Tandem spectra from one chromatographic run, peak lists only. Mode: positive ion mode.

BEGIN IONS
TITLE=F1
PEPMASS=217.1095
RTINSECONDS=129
107.015 6
128.998 14
130.015 5
155.113 88
159.085 10
161.157 6
173.014 36
185.211 6
199.053 100
END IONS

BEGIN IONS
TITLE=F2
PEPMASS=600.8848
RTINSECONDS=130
177.126 38
291.828 35
326.814 36
329.191 57
357.053 57
366.042 46
371.060 72
381.235 39
383.787 57
394.016 82
396.703 52
418.898 73
419.795 49
433.831 53
437.924 55
475.050 100
481.717 47
541.178 46
564.456 36
569.748 68
574.306 36
577.719 56
579.348 52
582.168 43
583.525 88
584.970 50
590.529 40
END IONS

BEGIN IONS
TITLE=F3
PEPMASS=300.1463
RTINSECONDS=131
89.124 6
102.124 5
109.148 15
111.002 10
148.893 9
181.139 6
212.265 14
225.269 6
282.317 100
283.242 74
END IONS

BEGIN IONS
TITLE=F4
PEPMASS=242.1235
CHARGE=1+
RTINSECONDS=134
107.011 6
142.154 21
158.150 10
166.140 19
168.001 14
170.154 8
184.177 19
187.132 12
197.155 35
207.192 20
210.138 11
214.085 13
225.214 100
END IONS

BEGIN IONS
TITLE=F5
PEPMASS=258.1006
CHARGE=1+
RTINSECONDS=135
104.108 3
162.860 1
197.085 1
201.082 1
249.961 1
258.098 100
END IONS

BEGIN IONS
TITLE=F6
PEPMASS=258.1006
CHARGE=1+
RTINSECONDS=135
104.077 100
130.109 21
142.018 25
143.063 7
167.164 17
198.206 4
198.941 13
200.123 21
213.130 20
215.231 19
217.076 4
226.097 8
230.228 14
240.259 83
244.028 28
END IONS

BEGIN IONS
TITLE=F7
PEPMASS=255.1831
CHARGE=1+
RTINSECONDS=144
99.103 5
153.109 4
155.117 67
163.148 9
170.066 6
195.186 61
197.235 8
198.253 6
209.174 6
212.182 7
228.205 7
237.203 100
238.065 12
END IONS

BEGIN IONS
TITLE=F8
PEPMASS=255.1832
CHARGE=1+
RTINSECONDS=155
127.118 9
135.150 23
137.018 9
155.048 100
157.142 11
163.166 26
172.915 47
181.032 5
187.066 92
197.145 14
199.067 7
210.973 35
223.165 9
224.989 35
238.031 34
END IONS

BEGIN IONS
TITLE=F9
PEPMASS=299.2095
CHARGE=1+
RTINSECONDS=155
155.121 12
198.120 100
210.140 4
217.129 7
238.207 14
239.185 13
253.309 9
256.170 5
263.193 8
267.231 9
281.219 9
282.314 8
END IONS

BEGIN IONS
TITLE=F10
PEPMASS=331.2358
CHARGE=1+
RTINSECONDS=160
185.100 100
187.132 12
199.120 19
256.186 14
270.210 14
END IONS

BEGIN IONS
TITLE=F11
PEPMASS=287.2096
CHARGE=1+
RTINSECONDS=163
155.147 10
172.175 6
175.040 5
226.159 100
229.151 4
255.119 68
269.096 10
END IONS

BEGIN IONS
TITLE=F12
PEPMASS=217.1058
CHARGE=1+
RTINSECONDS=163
84.101 53
109.106 7
142.032 24
147.076 39
155.103 40
169.185 34
173.158 91
185.127 20
186.187 46
189.066 24
199.149 100
END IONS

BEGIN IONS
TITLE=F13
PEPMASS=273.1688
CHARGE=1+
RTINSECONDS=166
168.113 6
171.127 4
175.131 10
183.150 11
201.047 5
212.174 100
227.257 7
237.093 6
241.116 19
245.111 9
254.318 9
255.252 13
END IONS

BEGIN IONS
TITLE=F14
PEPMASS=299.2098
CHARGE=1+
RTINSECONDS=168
155.098 15
198.166 100
256.248 9
268.336 11
281.315 12
END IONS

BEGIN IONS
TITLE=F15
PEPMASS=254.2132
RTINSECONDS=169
100.081 14
120.084 4
128.170 5
173.166 13
183.190 14
184.095 5
187.139 45
196.219 9
209.258 18
218.152 19
221.069 5
222.243 53
236.232 100
237.165 42
END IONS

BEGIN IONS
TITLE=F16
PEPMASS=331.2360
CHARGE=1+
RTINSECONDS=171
185.137 100
187.139 15
199.143 25
256.167 11
270.170 17
313.287 10
END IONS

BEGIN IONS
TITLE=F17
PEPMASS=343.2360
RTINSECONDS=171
116.071 14
199.145 25
201.161 70
282.245 100
343.237 37
END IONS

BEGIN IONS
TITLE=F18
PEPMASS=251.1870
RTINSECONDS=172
117.092 20
128.954 100
133.943 4
136.113 4
148.819 4
215.820 5
248.014 5
END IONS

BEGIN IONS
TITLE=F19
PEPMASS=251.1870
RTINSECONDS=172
59.037 34
117.039 100
129.026 28
135.153 13
175.207 59
193.193 7
207.184 5
END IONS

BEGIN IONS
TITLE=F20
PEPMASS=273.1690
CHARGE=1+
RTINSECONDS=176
181.153 24
215.212 100
241.212 25
242.207 15
END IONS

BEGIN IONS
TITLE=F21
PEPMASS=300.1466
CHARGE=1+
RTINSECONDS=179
100.015 1
162.142 1
177.119 1
185.179 1
206.792 1
254.214 5
255.217 2
300.146 100
END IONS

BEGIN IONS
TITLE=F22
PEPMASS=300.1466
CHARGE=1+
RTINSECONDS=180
198.149 6
225.208 8
227.005 5
241.199 6
242.945 6
254.210 100
255.236 15
268.292 27
283.307 56
END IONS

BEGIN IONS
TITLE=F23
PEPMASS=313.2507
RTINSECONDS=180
124.130 6
205.081 5
239.220 7
250.156 9
252.199 100
268.192 39
295.217 12
END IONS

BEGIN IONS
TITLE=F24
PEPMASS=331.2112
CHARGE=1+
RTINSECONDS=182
98.985 3
104.993 3
112.021 2
185.129 7
199.145 2
226.033 2
249.905 2
270.207 7
270.246 2
331.211 100
END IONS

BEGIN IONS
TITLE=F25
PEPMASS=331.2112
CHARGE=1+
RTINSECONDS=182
126.036 4
142.168 4
174.856 6
185.164 43
186.223 5
242.268 5
246.157 8
247.131 8
249.039 9
253.024 54
254.312 6
255.075 18
256.235 25
259.103 5
269.339 10
270.221 95
271.181 7
277.262 7
282.312 6
286.274 14
289.190 6
295.172 11
300.300 15
313.321 100
314.342 9
END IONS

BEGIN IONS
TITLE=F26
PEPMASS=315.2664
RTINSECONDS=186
254.213 100
315.266 42
END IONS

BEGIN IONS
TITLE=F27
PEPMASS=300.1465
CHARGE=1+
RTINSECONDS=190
158.088 1
205.841 1
254.213 7
254.253 1
255.216 2
268.267 2
300.146 100
END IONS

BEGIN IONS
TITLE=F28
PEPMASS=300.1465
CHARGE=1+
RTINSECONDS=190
156.168 5
158.052 5
194.204 7
198.231 4
226.256 5
240.747 12
250.287 4
254.307 100
282.291 38
283.213 66
END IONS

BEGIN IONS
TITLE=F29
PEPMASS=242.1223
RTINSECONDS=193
194.034 2
222.777 2
242.122 100
END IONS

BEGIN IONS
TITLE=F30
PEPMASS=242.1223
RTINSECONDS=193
116.055 15
125.070 13
156.183 4
180.185 9
184.142 5
193.185 4
205.234 12
207.202 12
225.177 100
END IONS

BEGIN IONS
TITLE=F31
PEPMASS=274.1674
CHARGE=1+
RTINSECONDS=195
86.092 51
147.189 17
168.133 12
172.182 74
215.054 12
239.209 13
256.243 100
END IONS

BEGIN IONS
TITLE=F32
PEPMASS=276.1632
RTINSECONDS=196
207.168 14
218.218 100
232.036 4
233.215 4
234.255 17
258.268 24
259.142 11
END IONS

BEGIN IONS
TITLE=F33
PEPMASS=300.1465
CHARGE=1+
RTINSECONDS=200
66.931 9
96.033 8
137.135 12
169.085 13
183.188 15
190.243 9
198.239 6
207.249 6
208.159 6
217.199 13
229.260 10
238.300 100
239.212 22
240.012 14
248.252 14
254.218 57
254.948 16
256.283 5
265.087 9
268.322 85
282.257 86
283.278 49
END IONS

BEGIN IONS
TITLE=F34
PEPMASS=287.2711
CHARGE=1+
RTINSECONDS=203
128.958 6
177.114 5
199.109 5
223.093 6
238.217 8
256.229 100
269.265 96
270.190 16
END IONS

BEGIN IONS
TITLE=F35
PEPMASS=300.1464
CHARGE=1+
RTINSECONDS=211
91.020 1
226.267 1
239.222 2
254.214 4
268.264 1
272.899 1
300.146 100
END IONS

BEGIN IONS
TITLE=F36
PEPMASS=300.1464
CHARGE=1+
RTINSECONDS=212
102.094 29
111.143 13
121.150 7
125.119 6
128.914 6
151.172 6
160.139 5
165.187 8
198.173 17
238.302 72
239.278 50
243.285 12
254.200 100
256.324 15
257.265 8
265.093 9
281.158 7
282.266 67
283.203 61
285.173 17
END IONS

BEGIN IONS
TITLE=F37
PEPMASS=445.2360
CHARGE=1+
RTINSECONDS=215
132.880 6
157.054 6
204.157 10
217.142 10
229.744 7
240.897 12
242.006 7
251.780 11
255.191 8
287.008 4
313.156 6
315.275 6
329.213 9
335.059 5
341.308 14
345.245 15
360.995 8
363.052 41
373.263 5
380.305 7
385.317 13
386.933 33
388.085 6
403.810 12
409.243 11
411.196 7
413.375 6
423.309 14
427.397 38
429.167 100
436.819 56
END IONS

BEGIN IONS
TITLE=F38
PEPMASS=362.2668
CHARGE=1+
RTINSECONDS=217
144.163 5
157.151 6
160.159 11
238.239 13
257.252 4
258.202 22
259.207 5
272.163 52
273.223 13
286.250 5
287.229 56
299.259 44
301.127 100
END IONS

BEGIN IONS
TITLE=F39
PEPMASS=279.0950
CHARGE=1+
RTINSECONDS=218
57.014 6
89.106 49
133.068 25
149.136 11
167.097 4
173.219 58
177.162 24
191.246 12
195.128 100
203.126 5
205.055 32
217.246 6
219.046 13
221.098 5
223.218 6
243.292 4
261.281 23
261.989 4
END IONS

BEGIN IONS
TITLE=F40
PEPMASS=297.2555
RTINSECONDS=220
100.076 50
236.202 100
297.255 35
END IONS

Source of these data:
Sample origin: Homo sapiens
Acquired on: LTQ Orbitrap Velos
Sample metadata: strain: HEK293T; time: 48 h; treatment: viral protein NSP1 plasmid; material: cells
Project: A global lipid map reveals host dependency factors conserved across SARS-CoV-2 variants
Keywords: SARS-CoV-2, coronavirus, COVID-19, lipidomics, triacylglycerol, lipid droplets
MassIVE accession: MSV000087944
